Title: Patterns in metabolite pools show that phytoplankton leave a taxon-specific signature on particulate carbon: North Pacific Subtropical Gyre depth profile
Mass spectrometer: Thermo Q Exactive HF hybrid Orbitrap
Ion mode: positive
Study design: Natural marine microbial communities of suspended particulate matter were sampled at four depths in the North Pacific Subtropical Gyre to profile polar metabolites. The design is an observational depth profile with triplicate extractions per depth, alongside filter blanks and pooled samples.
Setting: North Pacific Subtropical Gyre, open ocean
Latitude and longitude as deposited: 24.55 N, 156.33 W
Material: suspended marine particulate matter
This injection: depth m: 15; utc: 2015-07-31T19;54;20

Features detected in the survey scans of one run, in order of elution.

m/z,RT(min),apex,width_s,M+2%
352.306,9.56,5.2e4,8,-
95.050,9.57,1.3e5,2,-
127.039,9.57,1.1e5,1,-
184.986,9.57,6.0e4,3,-
111.021,9.58,6.0e5,9,-
303.884,9.58,7.6e4,2,-
170.469,9.58,7.4e4,5,-
190.983,9.58,7.1e4,4,-
141.047,9.58,7.0e4,2,-
297.243,9.58,5.6e4,4,-
95.044,9.59,3.6e5,4,-
94.546,9.59,2.7e5,8,-
165.068,9.59,1.1e5,326,-
166.065,9.59,1.1e5,365,-
319.227,9.59,7.4e4,6,-
115.059,9.59,6.4e4,2,-
115.060,9.59,5.6e4,3,-
401.232,9.61,1.1e5,3,-
419.243,9.61,3.0e5,3,-
436.270,9.61,2.2e5,3,-
288.290,9.61,1.3e5,3,-
328.142,9.61,1.0e5,3,-
290.638,9.61,9.8e4,3,-
373.238,9.61,7.6e4,3,-
331.191,9.62,8.5e4,5,-
357.204,9.62,7.7e4,4,-
556.370,9.62,6.0e4,4,-
352.248,9.63,1.2e5,3,-
255.196,9.64,8.1e4,3,-
95.050,9.64,1.2e5,4,-
188.563,9.66,1.2e5,32,-
273.185,9.68,4.8e5,3,-
315.196,9.68,9.7e4,5,-
156.991,9.71,1.4e5,2,-
216.096,9.71,5.5e4,31,-
341.211,9.72,1.7e5,3,-
311.222,9.72,1.4e5,3,-
349.201,9.72,1.4e5,3,-
357.204,9.72,6.4e4,3,-
378.264,9.72,6.4e4,3,-
95.050,9.73,1.3e5,5,-
356.280,9.73,5.8e4,4,-
149.060,9.74,7.5e4,4,-
321.131,9.74,1.4e5,4,-
337.105,9.74,7.3e4,4,-
415.248,9.74,5.5e4,3,-
95.050,9.75,1.1e5,3,-
257.154,9.79,4.2e5,3,-
281.172,9.79,6.1e4,3,-
239.143,9.79,5.8e4,3,-
231.138,9.79,1.1e5,3,-
141.047,9.79,7.0e4,2,-
343.227,9.79,6.2e4,13,-
325.216,9.80,6.2e4,6,-
207.625,9.80,6.2e4,3,-
216.630,9.80,5.9e4,3,-
366.173,9.81,1.3e5,3,-
348.162,9.81,1.1e5,3,-
350.200,9.81,8.7e4,3,-
291.253,9.82,5.8e4,3,-
313.235,9.82,5.2e4,3,-
267.196,9.83,3.3e5,4,-
249.185,9.83,1.2e5,5,-
308.280,9.83,6.6e4,3,-
275.201,9.84,4.8e5,5,-
359.222,9.85,1.4e5,3,-
341.211,9.85,9.0e4,4,-
199.988,9.86,6.7e5,3,-
289.180,9.86,3.9e5,3,-
156.991,9.86,1.5e5,5,-
334.238,9.86,8.3e4,3,-
271.169,9.86,7.2e4,3,-
311.162,9.86,6.3e4,3,-
95.050,9.88,1.0e5,4,-
200.201,9.90,5.9e4,4,-
337.237,9.91,6.9e4,13,-
333.206,9.92,4.1e5,3,-
355.188,9.93,8.3e4,3,-
378.264,9.94,1.3e5,4,-
123.046,9.94,2.0e5,283,-
111.021,9.95,8.4e5,13,-
156.991,9.95,2.3e5,8,-
94.546,9.95,1.4e5,13,-
132.035,9.95,1.2e5,1,-
111.522,9.95,6.3e4,1,-
295.190,9.97,6.6e5,3,-
372.275,9.97,4.0e5,2,-
277.180,9.97,2.7e5,3,-
327.217,9.97,2.0e5,2,-
349.199,9.97,1.5e5,2,-
95.050,9.97,1.1e5,5,-
315.196,9.97,3.3e5,6,-
188.563,9.97,1.0e5,10,-
274.035,9.98,6.5e4,5,-
289.180,9.99,1.3e5,6,-
299.201,9.99,5.9e4,3,-
95.050,10.01,1.1e5,4,-
291.196,10.03,4.2e5,3,-
273.185,10.03,1.1e5,3,-
336.253,10.03,5.6e4,3,-
313.178,10.03,7.4e4,3,-
614.411,10.03,5.8e4,4,-
401.232,10.04,7.3e4,4,-
433.259,10.04,4.6e5,3,4
94.547,10.04,1.2e5,18,-
156.991,10.06,1.6e5,6,-
267.196,10.06,5.3e4,3,-
141.047,10.07,6.1e4,4,-
333.206,10.09,2.1e5,3,-
277.216,10.09,7.6e4,6,-
216.124,10.09,2.1e5,1,-
301.216,10.10,1.1e5,3,-
400.134,10.10,5.7e4,3,-
195.109,10.10,4.3e5,2,-
203.095,10.10,4.0e5,2,-
543.424,10.10,3.5e5,2,9
364.157,10.10,2.9e5,3,-
316.246,10.10,2.3e5,2,-
348.185,10.10,1.6e5,3,-
141.127,10.10,1.0e5,2,-
205.195,10.10,9.5e4,2,-
559.397,10.10,9.3e4,2,-
312.253,10.10,8.3e4,2,-
274.218,10.10,7.2e4,3,-
206.617,10.10,6.7e4,3,-
223.609,10.10,6.1e4,3,-
308.698,10.10,6.1e4,2,-
196.133,10.10,5.9e4,2,-
233.190,10.10,5.6e4,3,-
314.269,10.11,5.0e5,3,-
187.121,10.11,1.0e5,3,-
389.211,10.11,6.6e4,3,-
95.086,10.11,5.3e4,3,-
349.274,10.14,1.5e5,3,-
259.165,10.16,5.8e4,3,-
95.050,10.17,1.0e5,5,-
398.226,10.17,5.8e4,3,-
199.988,10.17,5.9e5,5,-
156.991,10.18,1.4e5,5,-
291.196,10.19,2.0e5,4,-
313.237,10.19,8.9e4,3,-
214.253,10.19,7.8e4,3,-
330.264,10.19,7.2e4,2,-
289.216,10.20,6.1e5,2,-
331.245,10.20,4.9e5,2,-
368.280,10.20,1.0e5,3,-
279.232,10.20,8.1e4,3,-
223.122,10.20,3.7e5,2,-
143.060,10.20,2.7e5,330,-
261.221,10.20,1.5e5,2,-
293.211,10.20,5.3e4,4,-
365.232,10.21,5.4e4,3,-
209.077,10.22,7.8e4,131,-
156.991,10.23,1.2e5,2,-
188.563,10.23,1.0e5,14,-
335.222,10.23,1.1e5,3,-
221.117,10.23,6.0e4,3,-
277.180,10.24,3.7e5,3,-
349.274,10.24,6.2e4,3,-
433.259,10.26,4.3e5,3,-
199.988,10.26,5.6e5,4,-
301.216,10.26,2.6e5,3,-
399.251,10.28,2.6e5,3,-
95.050,10.28,2.4e5,15,-
155.107,10.28,1.1e5,3,-
127.039,10.28,9.9e4,1,-
223.206,10.28,9.3e4,2,-
251.201,10.28,9.2e4,3,-
270.214,10.28,8.3e4,2,-
156.991,10.30,1.3e5,8,-
199.988,10.31,5.7e5,5,-
116.053,10.31,6.0e4,4,-
350.327,10.31,5.8e4,3,-
305.269,10.31,1.6e5,3,-
297.058,10.31,1.6e5,3,15
327.251,10.31,1.5e5,3,-
283.224,10.31,7.1e4,3,-
322.295,10.32,1.8e5,3,-
261.243,10.32,1.5e5,3,-
267.251,10.32,5.4e4,3,-
163.075,10.34,6.5e4,4,-
349.162,10.34,1.0e5,3,-
299.201,10.36,5.8e4,3,-
188.564,10.37,9.3e4,5,-
301.216,10.37,4.0e5,3,-
293.175,10.37,6.5e4,3,-
672.454,10.39,5.6e4,5,-
199.988,10.40,5.6e5,4,-
293.211,10.40,2.2e5,5,-
275.201,10.40,6.0e4,5,-
136.062,10.42,6.7e5,2,-
127.039,10.42,3.0e5,2,-
141.047,10.42,1.8e5,1,-
126.055,10.42,6.4e4,2,-
231.116,10.42,6.3e4,2,-
111.044,10.42,5.7e4,2,-
188.564,10.43,8.7e4,5,-
219.174,10.43,3.6e5,4,-
269.211,10.43,2.8e5,1,-
271.227,10.43,2.7e5,5,-
